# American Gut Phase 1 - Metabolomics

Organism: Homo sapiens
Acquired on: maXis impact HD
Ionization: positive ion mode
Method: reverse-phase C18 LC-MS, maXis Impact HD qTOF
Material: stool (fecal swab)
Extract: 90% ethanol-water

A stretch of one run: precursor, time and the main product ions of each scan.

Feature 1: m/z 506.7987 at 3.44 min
89.0623;100
101.0609;10
133.0879;86
145.0870;10
161.1458;9
166.0902;10
177.1116;45
194.1044;12
199.0986;9
203.1156;11
233.0739;10
261.1291;24
265.1653;8
269.1496;15
280.1657;10
291.1609;17
295.1812;9
349.1821;15
357.7014;10
361.1776;12
379.2160;10
437.2247;12
438.1797;9
449.2376;25
476.7734;11
481.1857;9
481.2663;15
487.2907;26
487.7894;10
488.8099;10
493.2652;13
495.8021;11
496.3004;12
498.2853;86
498.7858;19
499.2834;17

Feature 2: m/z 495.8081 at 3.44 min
87.0495;8
89.0615;75
133.0874;100
134.0878;8
145.0884;14
177.1100;18
178.1254;8
195.1250;7
214.1392;11
219.1144;8
221.1346;15
225.1258;9
236.1447;11
241.0286;8
243.1531;7
247.1149;7
260.1441;8
280.9449;7
283.1731;11
305.1583;8
324.1898;7
327.1971;21
327.3689;8
361.1815;7
393.2094;29
427.2560;8
449.2385;7
454.2575;10
459.2171;7
481.2623;20
487.2481;10
487.2961;27
487.7870;13
493.2328;10
493.2812;9
494.2652;14

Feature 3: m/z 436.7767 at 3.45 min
80.0576;11
87.0463;6
89.0614;95
90.0643;5
102.0706;5
124.0817;5
133.0873;100
134.0891;7
144.0791;19
146.0947;5
155.1020;20
166.0915;11
177.1127;58
188.1033;22
199.1284;14
210.1189;11
221.1394;23
232.1308;12
243.1521;14
254.1491;4
428.2549;4
428.7598;4
435.2203;9

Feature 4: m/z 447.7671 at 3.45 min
89.0617;100
102.0762;7
124.0819;15
131.0705;8
133.0872;80
134.0912;11
144.0775;30
155.1024;20
166.0940;52
175.0983;11
177.1126;77
178.1161;8
188.1021;61
199.1308;13
210.0791;11
210.1178;22
221.1394;47
232.1307;68
239.1472;9
254.1444;12
276.1585;10
384.2423;9
417.2388;10
417.7288;7
428.7638;7
430.2619;8
436.7784;23
437.2864;8
439.2540;34
439.7573;19
440.2628;12

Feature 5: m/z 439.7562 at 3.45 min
80.0567;8
87.0440;8
89.0612;100
90.0643;6
102.0670;6
111.0759;6
120.0752;6
122.0644;9
124.0657;6
124.0869;14
131.0699;11
133.0877;76
134.0933;18
144.0790;41
155.0993;7
166.0935;46
167.0923;7
175.0941;14
177.1151;44
188.1045;52
199.0997;5
199.1247;14
210.1169;36
232.1333;16
243.1504;6
254.1452;8
276.1558;9
310.1972;6
389.0598;5
437.2333;5
437.2794;8

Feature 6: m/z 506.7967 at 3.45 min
87.0451;14
89.0621;100
101.0614;12
133.0867;47
145.0850;12
177.1162;7
221.1461;8
233.1382;6
247.1276;7
258.1596;6
269.1248;8
283.1818;14
319.1911;6
321.1850;8
340.1367;6
346.7240;7
349.1844;8
357.6997;6
381.0794;7
390.2061;8
417.0830;6
437.2332;12
441.0466;7
445.2563;6
449.2178;7
487.2553;6
487.2931;7
487.7922;7
493.2612;7
494.2656;7
494.4405;7
498.2936;33
498.7461;7
498.7928;23
499.2941;8
505.2202;11

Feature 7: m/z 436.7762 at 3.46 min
80.0569;6
87.0470;11
89.0617;100
90.0662;4
102.0680;9
103.0401;5
103.0792;6
124.0782;9
133.0873;88
134.0910;6
144.0779;29
155.1006;18
166.0910;19
175.0972;10
177.1139;71
178.1176;8
199.1243;20
210.1146;19
221.1402;26
232.1321;4
243.1539;15
265.1705;7
283.1653;5
397.2372;5
428.2627;16
435.2224;19

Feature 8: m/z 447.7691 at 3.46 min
89.0610;100
102.0723;14
107.0722;18
133.0878;94
144.0803;48
155.1028;15
166.0846;18
175.0968;18
177.1147;51
188.1047;59
199.1288;13
210.1185;23
221.1403;29
232.1325;39
239.1211;15
241.1370;12
243.1489;22
254.1458;9
259.1130;9
276.1569;33
283.1469;14
287.1415;9
298.6780;11
299.1259;13
309.1917;11
384.2410;12
401.1546;12
417.7433;9
428.2652;18
428.7655;12
436.7822;29
439.2565;62
439.7560;31
440.2510;12
445.2950;9

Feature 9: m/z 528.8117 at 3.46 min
89.0612;84
90.0651;11
133.0870;31
134.0880;19
177.1151;27
189.1088;11
221.1405;10
233.0713;10
238.1373;9
247.1421;15
258.1290;9
271.1193;12
291.1645;24
335.1948;10
349.1859;19
371.2311;10
393.2122;18
437.2421;13
438.2256;10
449.2406;16
481.2617;12
493.2574;21
509.2460;10
509.2979;14
509.8108;31
517.8378;23
518.3196;23
520.2965;100
520.8112;24
521.2944;10
521.8025;22
525.2895;20
526.3436;11

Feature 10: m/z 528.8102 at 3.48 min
89.0607;39
90.0653;6
91.0776;7
133.0861;55
145.0895;8
177.1128;33
178.1160;6
207.1301;5
210.0977;6
232.1339;11
236.1447;9
261.1456;6
289.1871;5
291.1585;9
305.1298;6
310.7007;6
327.1982;6
349.1880;9
405.2121;7
423.2621;6
437.2377;9
476.2732;6
481.2624;11
493.2606;8
498.2857;7
498.7850;10
501.5699;7
509.3039;26
517.8176;8
518.3215;15
518.8311;11
520.2990;100
520.8044;34
521.2984;11
526.2090;7
528.8117;18

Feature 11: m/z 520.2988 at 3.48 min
87.0459;23
89.0610;100
108.0818;10
131.0733;12
133.0867;95
144.0809;10
177.1146;31
178.1163;17
189.1091;9
204.1071;11
210.1130;11
216.1250;9
221.1403;12
227.1045;14
232.1252;12
239.1353;10
258.1628;9
261.1398;10
269.1466;16
281.0264;11
302.1848;12
305.1527;12
349.1682;17
368.2201;11
394.2083;12
406.8680;9
437.2556;11
449.2356;17
459.2764;9
481.2635;11
493.2600;18
494.2694;10
503.3069;12
509.3019;12
509.8072;12
520.2974;11

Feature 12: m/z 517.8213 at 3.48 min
87.0464;8
89.0623;100
133.0884;84
134.0745;7
144.0733;8
159.1012;7
166.0904;9
177.1165;20
181.0967;8
195.1218;10
199.1242;7
219.1133;7
221.1364;9
247.1342;14
252.0823;8
258.1641;10
265.1684;8
291.1676;11
294.7688;8
295.1682;7
302.1864;9
310.1946;8
371.2505;7
386.7587;8
393.2210;10
437.2387;19
469.2577;14
481.2614;24
487.7859;11
493.2672;7
509.3236;8
509.8081;12
515.2433;9
516.2347;17
516.2857;18
517.8149;10

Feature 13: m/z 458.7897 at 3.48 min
87.0462;24
89.0619;100
90.0652;7
102.0713;5
122.0690;5
124.0812;9
133.0881;74
134.0882;9
144.0797;15
146.0934;11
155.1026;8
166.0918;33
177.1122;51
188.1040;15
199.1280;17
210.1166;5
221.1398;26
243.1494;15
265.1726;13
344.7690;5
384.2327;5
450.2724;10
450.7621;4
457.2345;20

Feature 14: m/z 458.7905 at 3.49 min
80.0556;8
87.0457;12
89.0623;92
102.0717;9
124.0830;5
131.0737;8
133.0875;100
134.0926;9
144.0779;20
146.0980;14
155.1003;30
166.0919;33
175.0953;11
177.1131;50
178.1207;5
188.1046;9
199.1255;8
210.1178;8
221.1371;35
232.1308;9
243.1508;19
265.1614;7
283.1766;16
309.1899;9
353.2025;6
397.2380;6
428.2336;4
436.2256;4
439.7522;5
450.2759;10
450.7749;8
457.2390;22

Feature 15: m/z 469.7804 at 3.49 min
89.0620;98
102.0682;7
131.0713;6
133.0871;100
134.0895;17
144.0804;27
166.0934;30
175.1038;6
177.1126;41
178.1179;6
188.1041;22
199.1297;19
210.1169;34
215.0628;7
221.1395;20
232.1300;22
233.0676;6
243.1554;7
254.1417;14
265.1693;6
276.1552;8
298.1677;14
353.2234;11
450.2775;28
458.7877;7
459.2891;6
461.2708;53
461.7694;28

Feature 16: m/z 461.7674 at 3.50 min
87.0469;9
89.0617;95
90.0640;9
117.0900;6
124.0792;6
131.0709;5
133.0878;100
134.0900;6
144.0780;17
166.0920;17
177.1137;43
178.1157;9
188.1046;27
199.0965;5
199.1222;16
210.1182;36
211.1217;5
221.1400;7
222.1372;5
232.1375;8
243.1544;7
245.8826;4
254.1452;13
261.1246;5
276.0665;5
327.1933;4
358.0572;5
450.2719;5
450.7653;7
459.2745;7

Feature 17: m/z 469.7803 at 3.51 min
89.0617;100
117.0927;9
133.0865;75
134.0918;12
144.0765;25
155.0984;17
161.0682;8
166.0924;46
173.0807;16
177.1139;45
188.1050;25
199.1269;33
210.1168;18
217.1063;11
219.0436;7
221.1383;33
232.1322;24
254.1441;24
261.1358;8
265.1575;12
276.1589;15
343.2014;7
349.0247;7
353.2096;8
449.8961;10
450.2861;23
450.7789;16
458.7959;20
459.2933;17
461.2646;67
461.7688;33
467.3058;12

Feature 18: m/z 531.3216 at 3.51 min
87.0459;11
89.0621;83
90.0634;11
107.0722;7
117.0790;9
130.0888;7
133.0872;100
139.0889;9
145.0917;9
149.0790;7
152.0969;8
176.0984;8
177.1120;58
189.1158;14
215.1226;10
221.1402;14
236.1427;18
239.1622;10
312.1424;7
327.2029;11
332.9821;8
384.2515;8
411.0444;8
415.2581;14
416.2504;11
423.2508;9
449.2347;7
495.2868;7
513.0424;9
514.3268;9
520.2911;36
520.8132;10
521.3181;10
526.7955;9
528.2747;18
529.2280;7

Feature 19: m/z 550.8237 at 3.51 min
89.0599;46
131.0660;9
133.0877;74
145.0856;14
177.1150;32
188.1034;9
237.1285;9
238.1292;10
280.1750;10
291.1602;10
303.1930;11
313.1863;11
356.2471;10
357.7100;10
367.7261;9
405.2118;16
411.1325;9
422.4841;9
432.2602;10
437.2365;30
439.2446;9
455.8304;12
481.2715;21
487.7977;13
496.3044;11
525.2923;10
531.3185;16
531.8242;15
537.2752;9
539.8321;32
540.3320;24
542.3136;100
542.8105;16
543.3076;24
548.3364;12
549.2628;10

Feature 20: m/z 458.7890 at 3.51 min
80.0555;18
81.0592;6
87.0457;26
89.0614;100
102.0709;5
103.0408;22
124.0836;29
131.0653;11
133.0883;74
134.0732;5
140.0756;6
144.0813;6
145.0790;6
146.0922;7
155.1001;30
164.1027;10
166.0937;12
175.0900;6
177.1115;59
178.1235;5
188.1015;11
195.0898;5
199.1263;26
201.9577;5
210.1124;15
221.1377;29
243.1519;14
254.1422;5
287.1680;6
295.1667;5
296.1835;6
369.0298;7
435.2338;7
441.1836;9
443.2192;5
452.2714;5

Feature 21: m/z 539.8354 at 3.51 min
87.0477;19
89.0619;100
124.0808;7
131.0701;7
133.0870;54
134.0930;9
159.0679;8
164.1045;7
170.1056;9
172.0823;7
175.0008;8
177.1133;38
189.1137;7
214.1427;9
219.1279;8
221.1453;18
243.1250;9
244.7413;8
245.1425;8
261.1361;11
265.1587;7
324.1958;7
336.8411;6
349.1879;6
393.2117;8
398.0147;7
482.4413;7
485.4472;7
516.7992;8
525.2826;7
531.3256;24
531.8157;16
532.3179;10
538.1205;6
538.2994;12
539.8341;7

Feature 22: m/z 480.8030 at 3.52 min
80.0587;8
87.0476;21
89.0617;88
90.0647;8
124.0832;13
131.0707;7
133.0877;100
133.1140;6
134.0904;10
135.0159;7
144.0778;10
155.1016;20
166.0921;30
177.1149;63
178.1258;6
188.1045;13
199.1261;33
210.1163;20
221.1420;17
232.1334;10
243.1515;25
254.1390;9
265.1654;20
266.1712;6
295.6946;11
309.1931;12
335.8246;7
371.2263;8
458.7276;6
472.2882;18
472.7989;13
479.2482;69
480.8009;14

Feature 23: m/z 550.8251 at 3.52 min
89.0623;89
91.0782;10
101.0588;11
116.0738;15
125.0634;10
133.0880;78
166.0887;10
177.1120;14
232.1294;10
265.1573;10
305.0902;10
305.1690;11
343.1645;10
357.2149;17
390.0909;11
400.7325;10
476.2831;13
481.2554;14
482.2535;11
498.7843;12
511.0381;10
520.2959;18
525.2888;18
531.2977;20
531.8076;13
534.2999;10
539.8297;21
540.3436;13
542.3108;100
542.8153;34
543.3228;16
547.4676;12
548.3485;26
549.1973;12
549.2395;13
550.8217;36

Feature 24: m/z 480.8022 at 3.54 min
87.0458;7
89.0615;71
111.0417;4
124.0777;5
131.0707;6
133.0872;100
134.0900;6
144.0776;10
155.1003;15
166.0899;10
175.0976;7
177.1147;55
178.1165;5
188.1024;15
199.1247;22
210.1140;7
211.1206;4
221.1405;25
232.1311;11
243.1553;14
254.1381;4
265.1671;9
472.2911;15
472.7953;9
479.2453;20
480.8079;11

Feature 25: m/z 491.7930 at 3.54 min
89.0610;86
131.0735;24
133.0868;100
134.0932;10
144.0794;30
161.1028;10
166.0909;19
177.1135;85
188.1055;25
199.1261;12
208.2461;12
210.1134;37
216.0657;9
221.1382;28
222.1404;11
232.1308;42
243.1529;16
254.1467;23
265.1722;32
276.1595;11
298.1736;18
320.1833;11
353.7214;10
428.2552;9
472.2869;35
473.7882;8
480.8109;20
481.3160;10
483.2849;67
483.7789;32

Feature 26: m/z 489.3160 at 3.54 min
89.0617;97
133.0532;10
133.0862;100
144.0785;27
155.1010;13
166.0897;16
177.1138;63
178.1165;10
188.1004;21
189.0469;12
200.1299;13
210.1132;30
219.1169;13
221.1399;44
232.1321;37
254.1391;28
265.1607;19
276.1551;25
277.0992;11
439.2550;15
446.0071;9
447.2327;12
465.2489;10
472.2913;37
472.7912;15
480.7960;57
481.2897;16
483.2840;66
483.7794;35
487.2653;26
487.3358;14
487.7649;17

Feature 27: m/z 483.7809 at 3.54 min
87.0427;9
89.0611;76
90.0645;22
124.0841;14
131.0708;13
133.0876;100
134.0925;17
144.0771;19
157.1837;6
166.0914;34
176.1050;5
177.1123;45
188.1051;20
210.1174;13
221.1401;54
232.1285;27
243.1535;7
266.1644;5
267.1865;6
283.1744;10
320.1815;6
397.2435;10
407.1425;5
435.2226;8
437.2338;5
465.2600;5
472.2901;7
480.7818;5
481.2650;11
481.3165;10
483.7868;12

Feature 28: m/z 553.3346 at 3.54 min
85.0646;12
89.0622;87
90.0643;18
101.0598;37
124.0819;14
133.0884;100
134.0936;9
145.0922;11
151.0732;17
171.0818;11
175.0845;14
177.1116;51
195.1186;11
203.1172;20
221.1484;10
243.1532;10
269.1439;10
283.0798;13
302.1877;11
324.6907;12
327.2010;17
339.2190;11
353.2091;10
376.1988;12
413.2411;11
465.2575;11
496.1917;13
507.2821;13
542.3029;27
542.8060;15
543.3148;14
544.3175;13
550.1600;10
550.3019;14
550.8249;10
551.3104;12

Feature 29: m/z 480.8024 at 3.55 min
80.0567;9
87.0470;29
89.0608;65
90.0668;7
102.0674;9
103.0427;8
117.0888;5
124.0825;14
131.0690;6
133.0876;100
144.0778;18
155.0989;5
164.1107;5
166.0925;26
175.1010;10
177.1131;74
188.1062;30
199.1269;25
210.1200;13
221.1418;23
232.1306;13
243.1561;6
253.1285;5
254.1408;5
265.1612;10
276.1609;9
365.1871;5
381.6875;4
402.3589;5
456.1088;4
463.2351;5
472.2977;8
479.2325;8
479.2755;8

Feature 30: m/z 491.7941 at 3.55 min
80.0558;11
87.0451;10
89.0616;100
103.0425;16
124.0834;13
133.0876;52
134.0939;9
136.0745;7
144.0788;37
166.0891;18
168.1095;8
177.1128;47
188.1066;21
188.1507;9
192.1003;8
210.1205;8
221.1406;11
232.1318;26
239.1505;9
243.1556;13
254.1428;22
265.1613;9
276.1613;24
287.1768;10
309.1838;8
328.1678;8
362.1670;7
450.2917;7
458.2172;7
473.3046;8
481.8123;7
483.2753;51
483.7802;39
491.7981;12

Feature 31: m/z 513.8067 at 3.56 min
87.0459;13
89.0617;93
133.0863;100
144.0777;21
155.1010;9
166.0916;47
177.1138;43
188.1040;41
210.1175;44
221.1398;28
232.1320;40
243.1526;10
254.1450;29
265.1641;9
276.1573;19
298.1678;14
298.6721;9
320.1843;11
483.2767;7
494.3067;17
494.8060;10
495.3046;10
502.8130;19
503.3125;24
505.2937;81
505.7965;45
506.2935;15
511.3284;14

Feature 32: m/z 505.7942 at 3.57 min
80.0593;6
87.0451;9
89.0618;100
102.0700;9
131.0732;6
133.0869;75
134.0930;12
135.1002;5
144.0789;20
146.0993;9
155.1001;7
164.1066;5
166.0875;11
168.0947;4
175.0961;8
176.0818;4
177.1151;75
188.1041;20
199.1233;5
210.1157;10
221.1335;13
232.1315;16
254.1452;6
265.1634;6
277.1740;4
287.6929;4
415.2515;7
461.2768;4
494.3030;10

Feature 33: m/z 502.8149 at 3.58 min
87.0468;8
89.0624;79
90.0674;6
102.0659;8
107.0731;6
111.0738;5
117.0945;4
124.0837;4
133.0878;100
134.0888;6
144.0799;12
155.0984;9
164.1001;4
166.0919;24
167.0967;7
172.1045;6
177.1136;55
178.1192;5
188.1047;21
199.1269;28
210.1176;15
220.9384;5
221.0975;5
221.1398;23
243.1540;8
265.1660;14
276.1560;10
287.1922;4
295.6984;7
393.2086;4
441.2659;5
494.2937;6
494.3250;6
494.8076;8
501.2526;15
502.8156;9

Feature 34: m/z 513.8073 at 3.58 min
89.0608;68
102.0685;21
117.0942;9
133.0879;68
144.0777;13
166.0927;28
167.0957;11
177.1132;46
178.1133;16
188.1022;38
189.0491;9
210.1158;33
211.1272;8
221.1414;36
232.1282;27
243.1614;12
254.1515;17
265.1667;13
276.1646;11
298.6799;8
327.1490;9
331.1690;8
353.2142;11
483.0802;8
494.3089;20
494.8099;29
495.8040;8
502.8212;37
503.8075;10
505.2947;100
505.8006;33
506.3108;13
511.2276;9
511.3232;11
513.8068;42

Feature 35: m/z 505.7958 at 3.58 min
80.0566;6
87.0451;8
89.0627;100
102.0691;7
107.0756;6
131.0723;8
133.0872;86
134.0913;17
142.0919;6
144.0775;6
154.0269;5
159.0874;7
162.1219;6
166.0922;33
177.1128;36
188.1013;20
199.1262;6
210.1162;16
221.1390;27
232.1340;11
243.1520;6
244.0926;10
276.1605;8
277.1039;6
309.2021;9
377.1895;6
391.1610;6
391.4122;6
438.1094;6
442.2538;7
483.2844;8
503.3006;6

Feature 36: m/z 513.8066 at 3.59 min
80.0575;19
89.0612;81
131.0724;9
133.0870;100
134.0934;7
144.0785;12
155.0998;29
166.0914;14
168.1092;8
177.1142;40
188.1045;25
195.1004;8
199.1268;24
210.1154;11
219.1243;8
221.1388;36
232.1308;49
243.1540;9
254.1376;16
276.1523;14
277.0945;7
277.1583;9
298.1682;15
320.1844;7
331.1690;8
331.1948;11
342.1956;10
383.7438;7
449.1947;7
494.3036;11
494.8029;9
502.8192;19
505.2933;77
505.7924;35
506.2986;13
511.8913;7

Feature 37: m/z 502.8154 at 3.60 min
87.0482;9
89.0627;44
102.0707;8
103.0414;15
111.0741;7
120.0898;7
133.0870;100
144.0801;11
149.0969;8
155.1040;17
156.0969;8
166.0944;6
177.1136;52
188.1042;11
199.1240;25
210.1164;14
216.7519;6
221.1387;28
232.1335;15
241.1473;6
243.1504;21
265.1566;11
272.8324;6
279.0378;8
297.1559;6
305.1577;5
309.2003;13
345.1521;8
357.2145;6
423.2004;7
447.2314;6
459.2657;9
471.5497;7
482.7780;6
494.8043;6
501.2668;11

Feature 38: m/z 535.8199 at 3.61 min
87.0446;14
89.0619;66
133.0872;100
134.0906;8
144.0781;29
166.0918;16
177.1120;51
178.1141;11
188.1055;16
210.1170;24
232.1303;22
233.1345;7
243.1472;9
254.1413;24
265.1641;10
274.1765;8
276.1532;13
298.1694;7
351.1879;7
397.2568;7
481.2968;7
483.7877;8
505.8045;7
516.3226;20
516.8204;7
524.8299;34
525.3331;20
526.3421;6
527.3079;87
527.8090;44
528.3245;13
533.3379;21
535.8208;33

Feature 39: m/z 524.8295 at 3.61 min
87.0469;12
89.0621;100
124.0820;14
133.0880;78
144.0784;23
146.0976;8
155.1006;11
166.0913;8
168.1068;9
177.1136;40
185.0852;5
188.1045;15
199.1256;17
210.1149;13
221.1406;34
232.1328;19
243.1524;22
244.1286;6
254.1471;8
261.1303;6
263.1516;7
264.1678;6
265.1630;12
274.1722;5
276.1652;6
287.1477;6
287.6823;6
309.1982;8
311.0161;5
382.9913;6
481.2454;5
516.3118;9
516.8048;10
517.8105;5
523.2694;19
524.8349;11

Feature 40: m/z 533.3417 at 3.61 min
89.0617;94
102.0681;18
133.0887;90
144.0743;13
166.0924;19
177.1128;100
188.1071;18
210.1164;48
221.1375;44
232.1318;34
254.1430;46
298.1949;13
306.7007;12
309.1965;12
321.1195;13
369.1563;11
456.4684;11
472.7952;11
487.0363;11
505.7896;11
516.3162;14
518.3074;12
524.8326;40
525.3376;46
525.8263;23
527.3060;83
527.8064;45
530.2665;13
531.2797;29
